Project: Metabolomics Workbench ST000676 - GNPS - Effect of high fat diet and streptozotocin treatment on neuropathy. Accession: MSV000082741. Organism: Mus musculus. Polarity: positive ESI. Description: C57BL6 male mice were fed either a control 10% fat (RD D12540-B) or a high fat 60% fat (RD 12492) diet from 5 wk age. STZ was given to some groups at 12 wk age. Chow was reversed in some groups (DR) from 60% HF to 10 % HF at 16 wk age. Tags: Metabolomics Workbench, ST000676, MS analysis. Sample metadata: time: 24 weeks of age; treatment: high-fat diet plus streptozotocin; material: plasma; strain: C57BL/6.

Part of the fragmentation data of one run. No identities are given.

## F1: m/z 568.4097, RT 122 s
**vs, above 50% of base peak** 510.3556
**s, 15-50%** 568.4082
**m, 4-15%** 184.0724 492.3446
**w, below 4%** 104.1068

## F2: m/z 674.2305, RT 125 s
**vs, above 50% of base peak** 614.1782 616.1771
**s, 15-50%** 674.2239
**m, 4-15%** 184.0725 614.3115 509.1799 612.2623 614.2300 143.1180 144.1125 555.1669
**w, below 4%** 573.3055 614.3535 473.2496 143.1521 632.1704 615.3054 451.2133

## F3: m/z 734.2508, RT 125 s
**vs, above 50% of base peak** 616.1774
**s, 15-50%** 674.2261
**m, 4-15%** 734.2487 674.2573
**w, below 4%** 638.1665 630.2948 184.0734

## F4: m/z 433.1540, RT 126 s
**vs, above 50% of base peak** 433.1551
**s, 15-50%** 377.0927
**m, 4-15%** 321.0281 335.1783 279.1142 223.0518 416.2162
**w, below 4%** 271.2045 244.9980 215.1448 147.1179 147.0198 119.0843 159.0791 57.0719 243.1794 213.1647 318.1978 135.0805 205.0389 241.0644 133.0855 175.0175

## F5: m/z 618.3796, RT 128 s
**vs, above 50% of base peak** 618.3786
**s, 15-50%** 88.1128
**m, 4-15%** 531.2764
**w, below 4%** 559.1727 616.4054 119.0851 397.2023

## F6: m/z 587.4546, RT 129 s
**vs, above 50% of base peak** 531.1256 527.3294
**s, 15-50%** 570.3118 527.2435 99.0911 471.1143 587.4603
**m, 4-15%** 543.2513 465.2272 453.1359 415.0536 543.1823 531.0982 309.2486 101.1070
**w, below 4%** 527.1658

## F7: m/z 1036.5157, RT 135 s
**vs, above 50% of base peak** 531.2743 1036.5135
**s, 15-50%** 548.2977
**m, 4-15%** 547.3618 397.2008 546.3540
**w, below 4%** 119.0851 548.3618 547.2609 487.2759

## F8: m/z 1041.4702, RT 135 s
**vs, above 50% of base peak** 553.2540 1041.4792
**m, 4-15%** 546.3531 511.3568 510.3580
**w, below 4%** 554.2631

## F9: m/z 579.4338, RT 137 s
**vs, above 50% of base peak** 301.1404
**s, 15-50%** 579.4380 301.2124
**w, below 4%** 523.3605

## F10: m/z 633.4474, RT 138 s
**vs, above 50% of base peak** 573.4178 616.1750
**s, 15-50%** 355.2824 573.3500
**m, 4-15%** 377.1991 551.4349 295.1947 591.4260 377.1277 571.1811
**w, below 4%** 557.1602

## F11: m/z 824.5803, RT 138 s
**vs, above 50% of base peak** 824.5779 546.3546
**m, 4-15%** 465.2355 487.2805 568.3337

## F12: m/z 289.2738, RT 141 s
**vs, above 50% of base peak** 107.0711 89.0583 272.2248
**s, 15-50%** 272.1573 272.2650 212.1313 208.2252 191.1788 69.0725 272.1428
**m, 4-15%** 98.1245 71.0891 67.0614 121.1056

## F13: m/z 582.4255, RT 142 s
**vs, above 50% of base peak** 524.3723
**m, 4-15%** 582.4271 184.0734 506.3624
**w, below 4%** 104.1076

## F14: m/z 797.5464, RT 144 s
**vs, above 50% of base peak** 546.3552 524.3734
**s, 15-50%** 547.3578 525.3766 797.5425
**m, 4-15%** 487.2823 488.2844 184.0735 506.3621
**w, below 4%** 104.1072 507.3679

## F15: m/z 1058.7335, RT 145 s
**vs, above 50% of base peak** 1058.7257 1047.7405
**s, 15-50%** 524.3723
**m, 4-15%** 546.3490 1048.7391

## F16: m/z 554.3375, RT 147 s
**vs, above 50% of base peak** 554.3344
**s, 15-50%** 546.3551 496.3465 537.1966 377.0956
**m, 4-15%** 104.1074 433.1526 487.2852 503.2620 537.4189 203.0066 262.0818
**w, below 4%** 184.0730 487.2678 321.0319 537.1700 524.7993 447.2113 459.2210 506.3466 524.3710 506.2823 323.9786 447.2299 341.2999 496.3143 133.0898 147.0193 481.1317 478.3282 162.9449 86.0954

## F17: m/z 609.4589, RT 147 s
**vs, above 50% of base peak** 609.4599
**s, 15-50%** 551.3939 524.3719
**m, 4-15%** 184.0733 86.0970 546.3527 465.2362 492.3502
**w, below 4%** 568.3303 538.3830 526.3795 185.0762 487.2737 533.3727 327.2321 104.1090 550.3799 547.3470 525.3727 493.3097 550.4022 71.0736 592.3058

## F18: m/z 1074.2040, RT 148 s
**vs, above 50% of base peak** 1074.2000
**w, below 4%** 524.3731 550.3909 546.3532 1070.7375 1069.7273 547.3622 525.3812 551.3942 184.0736 104.1078

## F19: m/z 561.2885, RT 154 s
**vs, above 50% of base peak** 561.2806
**s, 15-50%** 520.2776
**m, 4-15%** 59.0629 502.3081 501.2013 459.2281
**w, below 4%** 479.1984 356.3278 459.2075 420.7305 146.9853 559.4952 479.2251 104.1051

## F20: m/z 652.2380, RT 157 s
**vs, above 50% of base peak** 635.2908 184.0728
**s, 15-50%** 579.2244 185.0773
**m, 4-15%** 644.3145 637.3005 524.3936 496.3247
**w, below 4%** 592.3257 523.1838 186.0689 186.0789 645.3281 643.3183 591.4794

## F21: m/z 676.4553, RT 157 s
**vs, above 50% of base peak** 616.1784
**s, 15-50%** 676.4536
**m, 4-15%** 184.0737
**w, below 4%** 557.1683

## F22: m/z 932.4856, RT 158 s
**vs, above 50% of base peak** 637.3076 654.3344
**s, 15-50%** 932.4864
**m, 4-15%** 581.2452
**w, below 4%** 279.1596

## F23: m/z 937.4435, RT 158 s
**vs, above 50% of base peak** 659.2897 937.4435
**s, 15-50%** 301.1423
**m, 4-15%** 637.3096
**w, below 4%** 583.3864 638.3079

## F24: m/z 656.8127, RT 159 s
**vs, above 50% of base peak** 639.3130 637.3080
**s, 15-50%** 583.2517 656.8091 581.2451 640.3123 654.3348
**m, 4-15%** 582.2501 527.1891 525.1823 638.3099 584.2552
**w, below 4%** 526.1857 648.2980 616.1814 337.0253 393.0871

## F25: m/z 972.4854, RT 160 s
**vs, above 50% of base peak** 637.3068
**s, 15-50%** 654.3348 972.4858
**m, 4-15%** 581.2450 638.3123 655.3383

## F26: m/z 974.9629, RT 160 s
**vs, above 50% of base peak** 637.3080 974.9634 659.2902
**s, 15-50%** 654.3339 638.3101
**m, 4-15%** 581.2422 660.2927 639.3176 966.4474
**w, below 4%** 640.3170 655.3366

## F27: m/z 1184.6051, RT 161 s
**vs, above 50% of base peak** 531.2759
**s, 15-50%** 1184.6046 548.3023
**m, 4-15%** 637.3096 397.2022
**w, below 4%** 411.1810 654.3324 119.0851

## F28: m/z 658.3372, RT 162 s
**vs, above 50% of base peak** 641.3199
**s, 15-50%** 658.3345 585.2558 617.1813 638.3115
**m, 4-15%** 584.2567 639.3160 640.3201 637.3027 583.2495
**w, below 4%** 582.2502 529.1945 528.1849 656.3423 616.1780 581.2457

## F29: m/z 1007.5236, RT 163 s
**vs, above 50% of base peak** 637.3041 724.4054
**s, 15-50%** 1007.5222 654.3343 370.3013 369.2972 947.5164
**m, 4-15%** 638.3120 371.3032 725.4054 581.2456 659.2819 737.2885
**w, below 4%** 88.1130 717.2393 655.3376 946.5090

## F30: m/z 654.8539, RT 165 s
**vs, above 50% of base peak** 637.3087 638.3126 581.2449
**s, 15-50%** 582.2492
**m, 4-15%** 525.1824 337.0240 526.1844 393.0872
**w, below 4%** 469.1191

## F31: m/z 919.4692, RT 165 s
**vs, above 50% of base peak** 637.3047 638.3073
**s, 15-50%** 531.2713 919.4616 582.2508
**m, 4-15%** 581.2477 283.1129 654.3402 659.2884 902.5367 532.2709 548.2925 875.4116 282.2732 901.5902 525.1846
**w, below 4%** 899.2730 397.1949 901.5563 563.2992 875.2810 859.1462 548.3177 525.1653 263.1311 638.3658 283.2099 859.4901 859.5165 859.6117 661.3119 815.3561 799.4788 282.3142 119.0859 649.2878

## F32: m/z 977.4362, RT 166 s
**vs, above 50% of base peak** 977.4376 659.2877
**m, 4-15%** 637.3180
**w, below 4%** 341.1557 660.2944 946.3442 917.5289 661.3019

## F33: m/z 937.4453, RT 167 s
**vs, above 50% of base peak** 937.4414 659.2894
**s, 15-50%** 301.1408

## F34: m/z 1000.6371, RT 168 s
**vs, above 50% of base peak** 1000.6315 364.3427
**s, 15-50%** 347.3154 151.0959
**m, 4-15%** 659.2921 637.2996
**w, below 4%** 618.1801 940.5656 363.3087 970.7933 654.3108 644.2985 617.1644 970.4709 837.2305 531.2771 616.1801

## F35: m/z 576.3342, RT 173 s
**vs, above 50% of base peak** 576.3329 531.2754
**s, 15-50%** 119.0848
**m, 4-15%** 397.1967 263.1294 559.3068 411.1880 281.1673 133.0648 307.1173
**w, below 4%** 280.1635 559.3334 558.3966 149.0239 184.0732 434.1571 378.0931 279.1557 433.1561 205.0866 104.1072

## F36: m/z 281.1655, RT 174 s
**vs, above 50% of base peak** 151.0280 150.0264 149.0227
**s, 15-50%** 281.1642 207.0917
**m, 4-15%** 206.0899
**w, below 4%** 121.0291 205.0877 123.0333 122.0317

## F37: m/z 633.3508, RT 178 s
**vs, above 50% of base peak** 616.1787
**s, 15-50%** 571.1890
**m, 4-15%** 498.1549 103.0861 102.1267 555.1517 531.2837
**w, below 4%** 615.1633 557.1710 556.1571 436.1812 435.1773 615.1873 59.0618 88.1126 573.3583 491.1998

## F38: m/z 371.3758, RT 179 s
**vs, above 50% of base peak** 371.3759 59.0620
**s, 15-50%** 268.9776 354.3343 166.9511 354.3539 355.0695
**m, 4-15%** 88.1122 129.0525 267.0009 111.0462 266.9833 313.3183 356.2305 147.0688 164.9551
**w, below 4%** 354.2301 102.1229 95.0814 268.2567

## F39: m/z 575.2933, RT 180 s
**vs, above 50% of base peak** 433.1543 280.1608 279.1595 149.0216
**s, 15-50%** 205.0852 206.0884 150.0268 335.1808 321.0266
**m, 4-15%** 377.0935 279.1156 271.2092 223.0497 557.4695 59.0611 143.1457
**w, below 4%** 370.3586 278.2862 539.4279 531.2866 297.1832 377.0799

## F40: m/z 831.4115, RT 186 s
**vs, above 50% of base peak** 553.2582
**s, 15-50%** 831.4153
**m, 4-15%** 301.1407
**w, below 4%** 813.5428 184.0730
